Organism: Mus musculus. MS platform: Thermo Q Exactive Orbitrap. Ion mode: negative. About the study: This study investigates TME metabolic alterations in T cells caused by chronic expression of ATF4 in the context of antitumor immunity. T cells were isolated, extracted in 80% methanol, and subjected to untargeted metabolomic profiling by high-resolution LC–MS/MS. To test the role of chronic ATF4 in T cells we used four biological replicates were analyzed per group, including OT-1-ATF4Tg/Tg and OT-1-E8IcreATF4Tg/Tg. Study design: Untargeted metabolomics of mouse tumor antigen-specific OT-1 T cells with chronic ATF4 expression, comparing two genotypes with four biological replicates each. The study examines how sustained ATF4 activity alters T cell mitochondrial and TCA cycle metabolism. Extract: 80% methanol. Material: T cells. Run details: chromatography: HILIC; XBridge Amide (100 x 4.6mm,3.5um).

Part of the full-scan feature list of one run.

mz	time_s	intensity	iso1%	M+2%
132.0665	1169	2.5e4	-	-
143.0713	1171	1.1e5	-	-
130.0473	1171	9.6e4	-	-
131.0840	1171	9.2e4	-	-
163.0805	1171	2.4e4	-	-
89.1127	1172	4.3e5	-	-
129.9326	1172	1.3e5	-	-
110.0247	1172	8.8e4	-	-
125.0243	1172	4.4e4	-	-
180.0414	1172	2.4e4	-	-
115.9413	1174	4.5e4	-	-
119.0008	1174	3.6e4	-	-
130.2429	1176	1.9e5	-	-
119.1711	1176	7.8e4	-	-
116.2029	1176	7.6e4	-	-
158.9117	1176	5.7e4	-	-
145.0870	1176	5.1e4	-	-
118.9996	1176	4.3e4	-	-
126.9982	1176	2.4e4	-	-
118.0227	1176	2.4e4	-	-
89.0019	1178	2.5e5	-	-
130.0825	1178	2.3e5	-	-
97.0405	1178	1.4e5	-	-
118.8995	1178	5.3e4	-	-
78.0350	1178	4.5e4	-	-
179.0561	1179	1.1e5	-	-
116.0434	1179	6.7e4	-	-
105.0015	1179	2.7e4	-	-
124.0512	1179	2.5e4	-	-
200.1291	1181	2.4e4	-	-
232.9788	1183	7.7e4	-	-
156.9975	1183	7.1e4	-	-
131.0663	1183	5.8e4	-	-
187.0419	1183	5.3e4	-	-
108.0454	1183	3.3e4	-	-
89.0024	1184	2.5e5	-	-
208.9344	1184	1.9e5	-	-
100.0039	1184	1.0e5	-	-
194.9057	1184	4.6e4	-	-
135.8947	1184	2.5e4	-	-
209.9340	1184	2.5e4	-	-
130.0830	1186	2.5e5	-	-
129.0193	1186	1.2e5	-	-
129.0511	1186	8.2e4	-	-
116.0677	1186	7.9e4	-	-
149.0466	1186	3.6e4	-	-
152.0465	1186	2.4e4	-	-
89.0472	1188	2.5e5	-	-
130.1270	1188	1.1e5	-	-
119.0313	1188	8.7e4	-	-
92.9748	1188	8.1e4	-	-
131.0661	1188	6.6e4	-	-
142.9751	1188	5.6e4	-	-
90.0307	1188	4.3e4	-	-
293.1755	1188	3.6e4	-	-
129.0949	1188	3.4e4	-	-
110.0358	1188	2.7e4	-	-
192.0876	1188	2.6e4	-	-
130.0822	1190	2.5e5	-	-
89.1136	1190	2.4e5	-	-
129.9324	1190	1.4e5	-	-
130.2444	1190	1.0e5	-	-
116.0677	1190	9.1e4	-	-
125.0011	1190	6.4e4	-	-
130.0962	1190	4.7e4	-	-
195.1137	1190	2.8e4	-	-
190.0506	1190	2.6e4	-	-
130.0510	1191	2.5e5	11	-
116.0760	1191	8.8e4	-	-
159.1026	1191	5.5e4	-	-
198.1135	1191	2.7e4	-	-
89.0182	1193	8.4e4	-	-
126.0560	1193	6.7e4	-	-
130.0973	1193	4.2e4	-	-
160.9114	1195	6.0e4	-	-
89.0469	1196	2.4e5	-	-
119.0306	1196	9.7e4	-	-
118.0145	1196	2.7e4	-	-
129.0507	1198	8.3e4	-	-
60.0198	1198	3.2e4	-	-
88.9362	1200	4.1e5	-	-
115.9399	1200	6.3e4	-	-
130.9132	1200	5.2e4	-	-
89.0151	1202	1.2e5	-	-
119.0698	1202	3.8e4	-	-
130.1052	1202	3.5e4	-	-
89.0342	1203	1.2e5	-	-
88.8488	1205	5.5e4	-	-
89.2013	1205	4.6e4	-	-
206.0821	1205	2.7e4	-	-
141.1925	1205	2.4e4	-	-
89.0016	1207	2.4e5	-	-
130.2429	1207	1.9e5	-	-
129.0607	1207	9.0e4	-	-
119.1712	1207	8.2e4	-	-
129.2096	1207	7.2e4	-	-
210.9315	1207	7.0e4	-	-
165.0192	1207	6.6e4	-	-
131.2288	1207	6.2e4	-	-
60.0198	1207	2.8e4	-	-
127.9965	1207	2.5e4	-	-
129.0194	1208	1.8e5	-	-
129.9307	1208	1.6e5	-	-
118.8980	1208	6.9e4	-	-
128.9010	1208	6.3e4	-	-
130.0985	1208	2.7e4	-	-
111.0087	1210	1.4e5	-	-
89.0038	1210	3.4e4	-	-
130.0828	1212	1.3e5	-	-
175.0613	1212	2.5e4	-	-
130.9153	1212	2.5e4	-	-
129.0662	1212	2.4e4	-	-
131.0840	1214	9.5e4	-	-
89.0305	1214	7.4e4	-	-
135.0270	1214	2.6e4	-	-
141.0227	1214	2.4e4	-	-
221.1029	1215	3.0e4	-	-
130.0767	1215	2.5e4	-	-
89.0219	1217	3.8e5	-	-
174.9923	1217	4.9e4	-	-
173.0091	1219	3.6e5	8	-
194.9465	1219	2.1e5	-	-
187.0013	1219	1.2e5	-	-
103.0035	1219	5.0e4	-	-
174.9469	1219	3.8e4	-	-
232.9020	1219	3.3e4	-	-
134.8945	1221	1.3e5	-	-
178.9726	1221	9.7e4	-	-
78.9592	1221	5.6e4	-	-
190.0179	1221	4.9e4	-	-
176.9358	1221	3.8e4	-	-
136.8916	1221	3.4e4	-	-
238.9810	1221	3.3e4	-	-
216.9283	1221	2.9e4	-	-
314.9053	1221	2.4e4	-	-
98.9667	1222	3.9e5	-	-
217.0028	1222	2.0e5	-	-
89.0341	1222	1.1e5	-	-
85.0298	1222	3.5e4	-	-
128.0305	1222	2.4e4	-	-
131.0349	1224	1.8e5	-	-
98.9717	1224	6.4e4	-	-
158.9943	1224	3.0e4	-	-
118.0410	1224	2.6e4	-	-
141.0556	1224	2.5e4	-	-
89.1135	1226	1.4e5	-	-
119.0313	1226	8.7e4	-	-
131.0763	1226	6.2e4	-	-
112.0404	1233	9.8e4	-	-
131.0601	1233	7.8e4	-	-
131.0661	1233	6.1e4	-	-
131.0309	1233	2.8e4	-	-
89.0150	1234	9.6e4	-	-
60.0196	1234	3.2e4	-	-
85.0662	1236	3.4e4	-	-
129.0510	1238	7.8e4	-	-
133.0755	1238	5.5e4	-	-
89.0020	1241	1.8e5	-	-
89.0017	1245	1.4e5	-	-
119.0307	1246	1.0e5	-	-
222.9678	1246	2.6e4	-	-
185.0122	1246	2.6e4	-	-
89.0471	1248	1.7e5	-	-
89.1135	1250	1.0e5	-	-
116.0759	1250	4.1e4	-	-
129.0194	1252	1.0e5	-	-
130.0510	1253	1.7e5	-	-
89.0027	1253	1.4e5	-	-
89.0152	1253	8.6e4	-	-
89.0345	1253	6.8e4	-	-
88.9360	1255	1.5e5	-	-
119.0312	1255	9.2e4	-	-
131.0762	1255	6.6e4	-	-
129.0511	1257	7.7e4	-	-
130.1277	1259	4.5e4	-	-
129.0952	1259	3.4e4	-	-
131.1112	1259	2.6e4	-	-
130.0510	1260	1.7e5	-	-
130.0831	1260	1.0e5	-	-
129.0511	1260	8.1e4	-	-
89.0012	1260	6.9e4	-	-
89.1128	1262	2.3e5	-	-
88.9373	1262	1.4e5	-	-
130.2430	1262	6.5e4	-	-
119.1712	1262	6.4e4	-	-
129.2096	1262	5.3e4	-	-
118.8997	1262	4.1e4	-	-
116.0677	1264	4.1e4	-	-
129.0591	1266	1.3e5	-	-
129.0620	1266	6.4e4	-	-
128.9010	1266	4.7e4	-	-
89.0340	1267	7.1e4	-	-
131.1122	1271	2.5e4	-	-
88.9361	1273	2.6e5	-	-
131.0349	1273	1.7e5	9	-
118.8982	1273	8.0e4	-	-
129.9310	1273	7.1e4	-	-
89.0186	1273	5.6e4	-	-
128.9023	1273	5.5e4	-	-
119.0709	1273	3.4e4	-	-
